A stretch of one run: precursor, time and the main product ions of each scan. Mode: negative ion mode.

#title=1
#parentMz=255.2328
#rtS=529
       m/z  intensità
=====================
   255.232        100
$$$$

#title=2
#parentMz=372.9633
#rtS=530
       m/z  intensità
=====================
   126.905        100
$$$$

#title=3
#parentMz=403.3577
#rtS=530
       m/z  intensità
=====================
   265.257        100
$$$$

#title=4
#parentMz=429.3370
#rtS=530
       m/z  intensità
=====================
   429.246        100
$$$$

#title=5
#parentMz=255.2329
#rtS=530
       m/z  intensità
=====================
   255.232        100
$$$$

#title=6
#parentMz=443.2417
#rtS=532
       m/z  intensità
=====================
   126.904        100
$$$$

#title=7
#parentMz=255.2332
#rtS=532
       m/z  intensità
=====================
   255.233        100
$$$$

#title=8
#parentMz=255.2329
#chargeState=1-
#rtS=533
       m/z  intensità
=====================
   255.208          1
   255.233        100
$$$$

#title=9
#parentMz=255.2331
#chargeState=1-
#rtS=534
       m/z  intensità
=====================
   237.223          1
   255.233        100
$$$$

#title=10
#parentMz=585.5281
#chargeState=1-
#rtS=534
       m/z  intensità
=====================
   255.233        100
   256.237         14
$$$$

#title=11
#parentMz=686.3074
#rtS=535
       m/z  intensità
=====================
   126.904        100
   255.233         68
   312.292         38
   389.252         37
   648.300         51
$$$$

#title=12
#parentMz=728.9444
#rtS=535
       m/z  intensità
=====================
   126.905        100
   255.233         42
   256.234          5
$$$$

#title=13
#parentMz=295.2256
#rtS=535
       m/z  intensità
=====================
   255.234        100
$$$$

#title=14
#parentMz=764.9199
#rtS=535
       m/z  intensità
=====================
   126.905        100
$$$$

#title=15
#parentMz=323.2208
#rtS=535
       m/z  intensità
=====================
   255.232        100
$$$$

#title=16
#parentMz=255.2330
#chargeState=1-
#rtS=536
       m/z  intensità
=====================
   237.224          1
   255.232        100
$$$$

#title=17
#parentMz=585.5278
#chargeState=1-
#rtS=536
       m/z  intensità
=====================
   255.233        100
   256.236         17
$$$$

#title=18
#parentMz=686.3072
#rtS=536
       m/z  intensità
=====================
   126.905        100
   255.230         25
   256.236         31
   288.777         18
   312.290         25
$$$$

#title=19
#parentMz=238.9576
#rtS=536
       m/z  intensità
=====================
   126.905         56
   221.066        100
   222.070         23
$$$$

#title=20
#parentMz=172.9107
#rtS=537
       m/z  intensità
=====================
   154.948        100
$$$$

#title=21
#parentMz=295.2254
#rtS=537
       m/z  intensità
=====================
   255.235        100
$$$$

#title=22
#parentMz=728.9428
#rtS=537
       m/z  intensità
=====================
   126.905        100
   255.233         50
   256.236         13
   473.384          7
   474.390          4
$$$$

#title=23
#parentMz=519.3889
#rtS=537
       m/z  intensità
=====================
   473.385        100
$$$$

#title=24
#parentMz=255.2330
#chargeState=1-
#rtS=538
       m/z  intensità
=====================
   237.221          1
   255.233        100
$$$$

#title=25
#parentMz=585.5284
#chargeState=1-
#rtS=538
       m/z  intensità
=====================
   255.233        100
   256.236         17
$$$$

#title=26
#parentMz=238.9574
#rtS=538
       m/z  intensità
=====================
   221.065        100
   222.065         32
$$$$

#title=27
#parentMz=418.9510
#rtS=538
       m/z  intensità
=====================
   255.232        100
   256.236         32
$$$$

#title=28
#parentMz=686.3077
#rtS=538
       m/z  intensità
=====================
   126.905        100
   312.291         42
   402.337         46
$$$$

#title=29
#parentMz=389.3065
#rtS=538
       m/z  intensità
=====================
   330.294        100
$$$$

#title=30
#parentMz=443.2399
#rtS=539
       m/z  intensità
=====================
   112.985         17
   126.906        100
   238.957         46
$$$$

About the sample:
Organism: Asparagopsis taxiformis
MS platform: Bruker timsTOF
Sample: time: Fall; sampling year: 2021; material: gametophyte thalli; site: Rosh Hanikra; chromatography: Reversed phase; Phenomenex Kinetex C18 (50 x 2.1mm,1.7um)
Data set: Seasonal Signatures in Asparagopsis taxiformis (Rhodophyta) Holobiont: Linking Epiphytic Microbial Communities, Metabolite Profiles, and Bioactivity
